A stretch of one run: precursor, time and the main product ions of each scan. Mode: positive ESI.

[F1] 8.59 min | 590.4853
577.0965; 1% | 381.9511; 1% | 355.4129; 5% | 354.4092; 28% | 260.9921; 1% | 238.0871; 2% | 237.0829; 100% | 196.0403; 1% | 195.0361; 83% | 152.9892; 3% | 134.9786; 8% | 116.9683; 78% | 104.1070; 1% | 81.0705; 1%

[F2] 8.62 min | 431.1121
237.0829; 86% | 224.0887; 4% | 195.0360; 84% | 165.0904; 4% | 134.9785; 5% | 116.9683; 100% | 92.0241; 15% | 92.0179; 6% | 90.9774; 5% | 72.0280; 3% | 60.0815; 7%

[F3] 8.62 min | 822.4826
822.4794; 100% | 521.7138; 1% | 185.0767; 1% | 184.0732; 35% | 125.0002; 2% | 86.0969; 6% | 84.9929; 1%

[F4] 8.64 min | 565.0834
547.3293; 4% | 372.0575; 3% | 371.0543; 74% | 354.4117; 1% | 353.0432; 3% | 329.0072; 8% | 310.9972; 5% | 268.9504; 7% | 195.0361; 100% | 192.8972; 2% | 184.8561; 3% | 177.1118; 1% | 161.0306; 1% | 159.0148; 3% | 134.9790; 4% | 133.0858; 5% | 118.9838; 4% | 116.9682; 61% | 92.0202; 1% | 89.0602; 10%

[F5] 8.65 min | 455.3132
455.3117; 72% | 437.4357; 4% | 414.2696; 60% | 413.2661; 100% | 301.1410; 7% | 291.9323; 4% | 180.8806; 3% | 71.0862; 6% | 69.0707; 4% | 57.0708; 4%

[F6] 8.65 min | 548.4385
355.4126; 11% | 354.4093; 100% | 195.0361; 11% | 116.9683; 5% | 100.1127; 4% | 71.0863; 2% | 57.0706; 1%

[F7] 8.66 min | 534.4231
341.3991; 1% | 340.3939; 20% | 196.0404; 1% | 195.0362; 100% | 116.9683; 59% | 88.0764; 6% | 81.0704; 1%

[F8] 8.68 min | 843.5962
843.5950; 3% | 219.1743; 6% | 184.0737; 4% | 60.0816; 90% | 60.0564; 10% | 59.0612; 100%

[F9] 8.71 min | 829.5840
829.5832; 43% | 579.0441; 3% | 251.0277; 3% | 219.1741; 100% | 184.0732; 6% | 141.0025; 3% | 92.0204; 11%

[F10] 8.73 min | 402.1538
402.1529; 19% | 375.1496; 11% | 374.1474; 100% | 331.1293; 4% | 320.9049; 2% | 267.0732; 4% | 262.0842; 5% | 257.0897; 4% | 241.0945; 17% | 229.0950; 5% | 216.0629; 9% | 212.0691; 9% | 200.0684; 3% | 198.0525; 5% | 188.0688; 4% | 173.0206; 12% | 133.0850; 3% | 131.0723; 3% | 120.0805; 4% | 118.0652; 5% | 108.0814; 3% | 105.0703; 5% | 92.0239; 7% | 92.0190; 3% | 84.0689; 4% | 83.0609; 13% | 70.0531; 14% | 69.0453; 3%

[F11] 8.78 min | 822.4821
822.4798; 100% | 639.4893; 1% | 551.9002; 1% | 270.8796; 1% | 254.2690; 1% | 184.0733; 18% | 146.9817; 1% | 130.1716; 1% | 124.9997; 1% | 92.0218; 3% | 86.0971; 6%

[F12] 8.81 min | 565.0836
547.3304; 7% | 504.8088; 1% | 440.2046; 1% | 372.0587; 1% | 371.0543; 55% | 353.0419; 2% | 329.0075; 8% | 310.9973; 3% | 268.9498; 6% | 195.0361; 100% | 177.1127; 2% | 169.8681; 1% | 152.9890; 2% | 133.0856; 10% | 118.9836; 3% | 116.9682; 58% | 105.0697; 2% | 104.1074; 3% | 92.0260; 1% | 92.0205; 3% | 89.0603; 25% | 69.0706; 1% | 59.0612; 19%

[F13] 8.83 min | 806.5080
806.5034; 88% | 588.3413; 19% | 370.1735; 54% | 241.1563; 21% | 220.1770; 6% | 219.1740; 100% | 184.0732; 72% | 152.0065; 83% | 146.9820; 9% | 124.9997; 6% | 121.0609; 4% | 117.9517; 4% | 116.9683; 4% | 114.9470; 4% | 92.0211; 22% | 86.0969; 10% | 68.0288; 3%

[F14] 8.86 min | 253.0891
196.0403; 2% | 195.0362; 44% | 168.9839; 6% | 152.9894; 1% | 150.9563; 2% | 132.9635; 2% | 116.9683; 44% | 108.9269; 9% | 59.0612; 100%

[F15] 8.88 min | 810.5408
810.5385; 10% | 185.0772; 3% | 184.0733; 100% | 124.9998; 9% | 86.0970; 17% | 60.0818; 2%

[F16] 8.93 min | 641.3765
361.2319; 15% | 196.0394; 2% | 195.0361; 100% | 152.9892; 2% | 134.9786; 2% | 116.9682; 71% | 59.0614; 1%

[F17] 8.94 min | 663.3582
607.3871; 9% | 551.3267; 4% | 495.2661; 13% | 492.9115; 2% | 470.3306; 4% | 469.3283; 54% | 439.2018; 5% | 401.8806; 2% | 400.8219; 2% | 383.1393; 5% | 327.7546; 2% | 327.0780; 10% | 285.1836; 2% | 277.0184; 2% | 217.0178; 100% | 78.0731; 2% | 59.0613; 2% | 57.0706; 3% | 52.0343; 2%

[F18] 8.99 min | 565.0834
547.3361; 3% | 372.0580; 4% | 371.0542; 68% | 353.0425; 2% | 329.0076; 9% | 310.9968; 5% | 295.0024; 2% | 268.9491; 6% | 196.0391; 3% | 195.0361; 100% | 192.8979; 2% | 184.8558; 4% | 161.0304; 2% | 159.0152; 2% | 152.9888; 1% | 134.9785; 3% | 133.0859; 3% | 133.0648; 2% | 118.9840; 5% | 116.9682; 61% | 104.1073; 1% | 89.0602; 8%

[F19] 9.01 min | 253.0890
211.0315; 4% | 195.0361; 40% | 193.0030; 4% | 168.9840; 21% | 150.9557; 3% | 134.9786; 3% | 132.9630; 9% | 126.9372; 6% | 116.9682; 43% | 108.9269; 30% | 98.9845; 4% | 92.0192; 1% | 59.0612; 100%

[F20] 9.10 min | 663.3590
551.3254; 4% | 495.2661; 17% | 470.3315; 5% | 469.3283; 62% | 461.3673; 3% | 439.2036; 6% | 383.1430; 3% | 332.9159; 3% | 306.9765; 3% | 217.0178; 100% | 100.9292; 3% | 92.0249; 3% | 92.0196; 6% | 75.8885; 2%

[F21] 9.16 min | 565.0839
547.3301; 2% | 372.0591; 3% | 371.0543; 61% | 353.0450; 3% | 329.0068; 9% | 310.9966; 6% | 268.9498; 8% | 196.0398; 2% | 195.0362; 100% | 192.8971; 2% | 184.8562; 3% | 161.0307; 2% | 159.0148; 2% | 152.9896; 2% | 134.9785; 3% | 133.0862; 4% | 118.9838; 3% | 116.9682; 56% | 89.0602; 7%

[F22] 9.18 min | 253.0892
211.0318; 2% | 195.0362; 50% | 193.0027; 2% | 168.9840; 24% | 150.9733; 1% | 150.9559; 4% | 134.9790; 1% | 132.9631; 10% | 126.9372; 7% | 116.9682; 47% | 108.9269; 32% | 98.9847; 4% | 92.0216; 3% | 90.9161; 1% | 59.0612; 100%

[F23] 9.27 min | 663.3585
607.3839; 3% | 515.1600; 2% | 495.2658; 10% | 470.3312; 5% | 469.3289; 52% | 439.2036; 3% | 327.0805; 2% | 249.7539; 2% | 244.1161; 2% | 217.0181; 100% | 184.0738; 8% | 92.0227; 15% | 76.9728; 2% | 73.0882; 2% | 57.0707; 3%

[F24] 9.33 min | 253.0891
211.0309; 2% | 195.0361; 41% | 193.0032; 3% | 168.9839; 20% | 150.9737; 1% | 150.9558; 3% | 134.9788; 1% | 132.9631; 10% | 126.9371; 5% | 116.9683; 50% | 108.9268; 32% | 98.9847; 2% | 92.0228; 3% | 90.9164; 1% | 59.0612; 100%

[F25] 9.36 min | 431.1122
358.1975; 2% | 336.8669; 2% | 237.0829; 84% | 234.8461; 2% | 195.0363; 93% | 152.9884; 3% | 134.9786; 9% | 116.9682; 100% | 92.0242; 4% | 90.9773; 3% | 85.0654; 5% | 64.9482; 2% | 60.0817; 4%

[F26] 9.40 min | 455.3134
455.3119; 84% | 414.2693; 58% | 413.2662; 100% | 302.1413; 2% | 301.1411; 9% | 245.9783; 2% | 189.0154; 3% | 186.1814; 3% | 120.9575; 3% | 118.8410; 2% | 117.8657; 3% | 101.0600; 3% | 85.1017; 3% | 69.0706; 3% | 61.9070; 3% | 57.0708; 2%

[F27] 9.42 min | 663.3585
590.1293; 3% | 496.2710; 3% | 495.2646; 10% | 470.3310; 6% | 469.3293; 54% | 439.1995; 3% | 383.1384; 6% | 217.0180; 100% | 185.0767; 17% | 184.0735; 80% | 124.9996; 5% | 110.9421; 2% | 92.0202; 11% | 86.0970; 10% | 60.0815; 2% | 57.0706; 3%

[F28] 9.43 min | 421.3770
421.3764; 100% | 376.2584; 9% | 171.1388; 8% | 150.0257; 6% | 149.0234; 9% | 127.1118; 8% | 89.0598; 7% | 83.0222; 8% | 73.0292; 7% | 71.0861; 11% | 57.0707; 7%

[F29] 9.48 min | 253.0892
211.0316; 1% | 195.0361; 50% | 193.0036; 2% | 168.9840; 25% | 150.9557; 3% | 134.9788; 1% | 132.9629; 10% | 126.9373; 5% | 116.9683; 54% | 108.9269; 38% | 92.0212; 3% | 59.0612; 100%

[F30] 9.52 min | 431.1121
406.0179; 2% | 386.3419; 2% | 237.1072; 3% | 237.0829; 89% | 196.0406; 2% | 195.0363; 100% | 167.0703; 3% | 152.9892; 2% | 134.9787; 10% | 116.9683; 99% | 92.0207; 10% | 90.9771; 2% | 85.0652; 2% | 69.0703; 3% | 60.0816; 4% | 50.9952; 1%

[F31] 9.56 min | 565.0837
547.3365; 3% | 372.0594; 3% | 371.0544; 68% | 370.4046; 2% | 353.0426; 3% | 329.0077; 10% | 310.9972; 7% | 295.0024; 1% | 268.9501; 7% | 252.9550; 2% | 196.0399; 2% | 195.0362; 100% | 192.8976; 2% | 184.8556; 2% | 177.1120; 1% | 161.0306; 2% | 159.0152; 3% | 152.9890; 2% | 134.9787; 2% | 133.0860; 4% | 118.9838; 4% | 116.9683; 56% | 92.0224; 2% | 89.0603; 7%

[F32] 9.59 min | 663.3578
607.3854; 3% | 495.2653; 8% | 470.3301; 3% | 469.3283; 31% | 439.2070; 2% | 392.9249; 2% | 327.0774; 2% | 221.7452; 2% | 217.0179; 52% | 193.1074; 2% | 186.0774; 2% | 185.0768; 17% | 184.0732; 100% | 124.9998; 9% | 87.1000; 2% | 86.0968; 17% | 64.9035; 1% | 60.0815; 3% | 52.9963; 1%

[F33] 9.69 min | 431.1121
331.8723; 2% | 256.7466; 2% | 237.0829; 80% | 237.0609; 2% | 195.0362; 92% | 190.9991; 2% | 189.1431; 2% | 170.1012; 2% | 158.9645; 2% | 152.9887; 2% | 134.9789; 8% | 116.9682; 100% | 92.0200; 6% | 85.0654; 3% | 60.0816; 2%

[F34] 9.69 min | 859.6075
583.5728; 6% | 469.3284; 85% | 414.2723; 5% | 413.2654; 100% | 360.3233; 5% | 343.3907; 5% | 308.7997; 5% | 301.1389; 7% | 195.0381; 5% | 184.0732; 49% | 114.0327; 5% | 86.0970; 6%

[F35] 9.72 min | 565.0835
548.3298; 1% | 547.3300; 2% | 372.0589; 4% | 371.4060; 3% | 371.0543; 75% | 370.4048; 8% | 353.0428; 3% | 329.0074; 11% | 310.9960; 6% | 268.9496; 7% | 196.0392; 3% | 195.0361; 100% | 192.8977; 2% | 184.8561; 2% | 177.1124; 1% | 161.0303; 2% | 159.0146; 4% | 134.9787; 3% | 133.0861; 3% | 118.9838; 4% | 116.9682; 56% | 92.0191; 1% | 89.0603; 10% | 58.0658; 3%

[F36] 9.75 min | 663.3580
607.3973; 3% | 495.2638; 12% | 475.3690; 3% | 470.3316; 5% | 469.3283; 59% | 439.2031; 3% | 331.0498; 3% | 327.0781; 5% | 317.8229; 3% | 217.0178; 100% | 185.0777; 3% | 184.0734; 16% | 109.9293; 2% | 92.0218; 11%

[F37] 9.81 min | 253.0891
211.0305; 1% | 195.0363; 42% | 193.0027; 3% | 168.9839; 19% | 150.9559; 2% | 132.9632; 8% | 126.9371; 5% | 116.9682; 46% | 108.9269; 25% | 98.9847; 1% | 92.0203; 1% | 59.0612; 100%

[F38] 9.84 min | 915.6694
495.5423; 1% | 471.9731; 1% | 470.3304; 10% | 469.3288; 100% | 410.3914; 1% | 329.1726; 2% | 255.1269; 1% | 185.0773; 2% | 184.0733; 74% | 147.1212; 1% | 144.1608; 1% | 125.0001; 8% | 98.9844; 1% | 86.0971; 14%

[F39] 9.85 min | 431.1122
421.2623; 2% | 409.4922; 2% | 395.9887; 2% | 238.0866; 2% | 237.0828; 85% | 195.0361; 79% | 152.9892; 3% | 134.9787; 11% | 116.9682; 100% | 99.0918; 2% | 92.0200; 3% | 90.9771; 3% | 85.0653; 2% | 60.0816; 6%

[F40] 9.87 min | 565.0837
547.3316; 2% | 372.0568; 3% | 371.4073; 2% | 371.0543; 66% | 370.4040; 8% | 353.0435; 3% | 329.0068; 10% | 310.9971; 6% | 268.9500; 7% | 196.0395; 3% | 195.0362; 100% | 192.8978; 2% | 184.8562; 3% | 159.0146; 3% | 152.9882; 2% | 134.9785; 3% | 133.0859; 3% | 118.9840; 4% | 116.9682; 58% | 92.0221; 2% | 89.0603; 8% | 58.0658; 2%

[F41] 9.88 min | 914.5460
914.5403; 14% | 525.3885; 2% | 469.3285; 22% | 257.2079; 2% | 215.2272; 2% | 184.0733; 100% | 125.0000; 11% | 115.1555; 2% | 86.0970; 20% | 75.9964; 2% | 66.0307; 2%

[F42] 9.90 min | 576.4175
576.4093; 5% | 562.8036; 5% | 520.3550; 83% | 475.2973; 62% | 419.2357; 28% | 364.1747; 5% | 363.1718; 100% | 363.1305; 5% | 361.1285; 4% | 308.3413; 4% | 307.1089; 72% | 251.0470; 59% | 120.9178; 4% | 109.1008; 4% | 99.0995; 4% | 92.0197; 5% | 73.0291; 5% | 67.0549; 4% | 57.0708; 14%

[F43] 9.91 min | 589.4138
572.4777; 12% | 534.3708; 5% | 533.3489; 1% | 475.2971; 3% | 419.2333; 2% | 363.1718; 6% | 307.1113; 3% | 292.2029; 3% | 251.0471; 3% | 92.0207; 3% | 60.0816; 11% | 59.0612; 100%

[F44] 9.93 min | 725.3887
196.0395; 3% | 195.0361; 100% | 184.0731; 22% | 152.9889; 2% | 134.9788; 2% | 125.0001; 2% | 116.9682; 62% | 92.0216; 4% | 86.0970; 3%

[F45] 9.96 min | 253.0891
211.0317; 3% | 196.0398; 1% | 195.0361; 46% | 193.0037; 1% | 168.9839; 16% | 150.9561; 2% | 132.9630; 7% | 126.9368; 5% | 116.9682; 44% | 108.9268; 24% | 92.0222; 2% | 59.0612; 100%

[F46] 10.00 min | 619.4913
619.4946; 100% | 425.4889; 12% | 424.4882; 23% | 341.2080; 8% | 340.2558; 4% | 339.2508; 79% | 270.2320; 2% | 254.1643; 2% | 195.0369; 2% | 184.0738; 2% | 125.0001; 2% | 104.1074; 18% | 92.0238; 2% | 92.0188; 2% | 88.0766; 9% | 65.0385; 1% | 60.0816; 1% | 59.0612; 2%

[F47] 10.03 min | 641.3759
600.4308; 9% | 599.4281; 13% | 361.2320; 10% | 196.0397; 3% | 195.0362; 100% | 152.9893; 1% | 134.9787; 2% | 116.9682; 61% | 111.0921; 16% | 104.1073; 3% | 92.0208; 2% | 59.0611; 3%

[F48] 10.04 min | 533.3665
475.3130; 12% | 235.0786; 39% | 218.0519; 2% | 196.0397; 2% | 195.0361; 100% | 194.0521; 1% | 152.9890; 2% | 134.9787; 4% | 116.9682; 53% | 92.0226; 1% | 59.0612; 15%

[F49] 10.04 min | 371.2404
371.2402; 12% | 353.0439; 3% | 329.0068; 11% | 310.9968; 4% | 295.0012; 2% | 268.9497; 6% | 252.9543; 1% | 196.0396; 5% | 195.0361; 100% | 192.8976; 2% | 184.8559; 4% | 178.0332; 1% | 161.0305; 2% | 159.0147; 3% | 152.9893; 3% | 147.0654; 2% | 134.9785; 3% | 130.9837; 1% | 129.0548; 2% | 118.9837; 5% | 117.9712; 2% | 116.9682; 96% | 111.0445; 2% | 101.0599; 2% | 92.0208; 2% | 88.9373; 1% | 71.0862; 1% | 58.0660; 6%

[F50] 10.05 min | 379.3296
379.3286; 81% | 319.2971; 26% | 297.0020; 4% | 296.3339; 6% | 269.0037; 8% | 195.0364; 4% | 161.9640; 3% | 89.0603; 4% | 83.0221; 100% | 71.0858; 3% | 57.0707; 3%

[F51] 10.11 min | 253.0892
195.0362; 46% | 168.9844; 4% | 134.9788; 2% | 126.9371; 1% | 116.9682; 35% | 108.9269; 4% | 59.0612; 100%

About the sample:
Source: Homo sapiens
MS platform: Q-Exactive MS
Study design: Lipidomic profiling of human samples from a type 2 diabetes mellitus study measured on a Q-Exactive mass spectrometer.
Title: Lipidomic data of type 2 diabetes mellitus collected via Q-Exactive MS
